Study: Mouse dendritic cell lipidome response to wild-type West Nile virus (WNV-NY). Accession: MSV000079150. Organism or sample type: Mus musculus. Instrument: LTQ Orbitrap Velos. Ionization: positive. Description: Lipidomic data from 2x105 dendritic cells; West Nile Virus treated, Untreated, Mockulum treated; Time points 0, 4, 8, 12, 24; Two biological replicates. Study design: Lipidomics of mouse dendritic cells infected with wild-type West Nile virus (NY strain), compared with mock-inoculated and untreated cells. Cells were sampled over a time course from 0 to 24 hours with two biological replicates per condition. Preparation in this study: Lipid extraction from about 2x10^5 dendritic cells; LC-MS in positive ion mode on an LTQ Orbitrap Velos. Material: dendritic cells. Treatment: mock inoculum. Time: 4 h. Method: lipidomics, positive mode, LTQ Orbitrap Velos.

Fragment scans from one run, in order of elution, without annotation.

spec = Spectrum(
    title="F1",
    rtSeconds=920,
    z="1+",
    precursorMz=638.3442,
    mz=[268.0378, 286.0506, 351.9166, 393.0899, 394.0955, 447.1760, 525.1897, 526.1860, 581.2433, 582.2497],
    intensity=[1399, 803, 505, 669, 603, 848, 630, 2505, 1575, 10000]
)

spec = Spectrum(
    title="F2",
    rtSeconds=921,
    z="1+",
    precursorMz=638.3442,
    mz=[432.2440, 447.3173, 581.4464, 582.2875, 583.1276, 593.6562, 620.5416, 621.3155, 622.0816, 630.4371],
    intensity=[828, 1118, 1802, 10000, 499, 438, 1284, 3220, 486, 428]
)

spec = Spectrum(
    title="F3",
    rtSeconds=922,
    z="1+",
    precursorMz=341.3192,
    mz=[92.9346, 123.1180, 145.0784, 186.1355, 188.9206, 216.2249, 279.2338, 284.9274, 324.2351, 324.9897],
    intensity=[3321, 4378, 3399, 4018, 4057, 5010, 10000, 4362, 4128, 6364]
)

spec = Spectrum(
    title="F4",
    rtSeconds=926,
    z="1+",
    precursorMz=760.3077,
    mz=[184.0283, 268.2734, 314.2561, 315.3022, 431.1107, 505.0570, 508.1301, 520.0418, 743.4351, 751.0146],
    intensity=[1202, 629, 10000, 2440, 472, 464, 2575, 736, 766, 412]
)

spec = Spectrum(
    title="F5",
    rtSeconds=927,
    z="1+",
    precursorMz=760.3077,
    mz=[184.0191, 268.2781, 281.0253, 314.2898, 315.2590, 505.1219, 507.9665, 700.1683, 742.3427, 743.4851],
    intensity=[1175, 1000, 1226, 10000, 2736, 1121, 3174, 666, 962, 1107]
)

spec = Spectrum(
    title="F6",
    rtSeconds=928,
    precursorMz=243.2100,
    mz=[131.1546, 145.1319, 159.1341, 161.1542, 173.1676, 187.1963, 201.2137, 211.1144, 215.1476, 225.1640],
    intensity=[4165, 3025, 4160, 3838, 10000, 5864, 2156, 2654, 3384, 4705]
)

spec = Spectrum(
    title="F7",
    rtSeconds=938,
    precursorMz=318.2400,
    mz=[191.1707, 234.2902, 283.2405, 300.2628, 302.2136, 303.0258],
    intensity=[110, 115, 177, 325, 10000, 121]
)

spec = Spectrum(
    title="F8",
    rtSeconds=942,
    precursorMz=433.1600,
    mz=[215.1023, 222.9708, 244.9558, 279.0784, 320.9585, 322.9864, 377.0606, 387.2628, 415.1907, 416.3104],
    intensity=[1516, 1290, 1345, 3291, 5425, 1249, 10000, 1248, 1449, 1862]
)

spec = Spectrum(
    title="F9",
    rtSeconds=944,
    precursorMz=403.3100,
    mz=[329.1536, 343.2747, 347.0153, 357.2512, 358.2977, 367.3314, 371.2201, 375.4127, 385.2972, 386.1601],
    intensity=[1196, 723, 10000, 930, 1127, 1176, 1006, 1733, 5508, 595]
)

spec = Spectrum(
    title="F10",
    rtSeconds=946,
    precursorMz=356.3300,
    mz=[238.2435, 268.0213, 269.1459, 283.2866, 284.2322, 297.2484, 310.3442, 311.2142, 338.1299, 339.1825],
    intensity=[447, 740, 486, 364, 754, 414, 550, 10000, 1818, 1378]
)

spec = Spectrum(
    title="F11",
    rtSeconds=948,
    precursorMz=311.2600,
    mz=[179.2169, 203.1144, 221.1350, 239.1765, 247.2385, 257.1282, 265.2893, 275.2109, 279.2938, 293.2019],
    intensity=[127, 434, 1488, 10000, 144, 909, 257, 254, 116, 2976]
)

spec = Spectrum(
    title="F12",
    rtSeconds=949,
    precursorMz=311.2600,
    mz=[143.0620, 183.1611, 203.1512, 221.1632, 239.1629, 257.1491, 265.2455, 275.2155, 293.1994, 294.1652],
    intensity=[136, 102, 515, 1359, 10000, 950, 368, 168, 2844, 190]
)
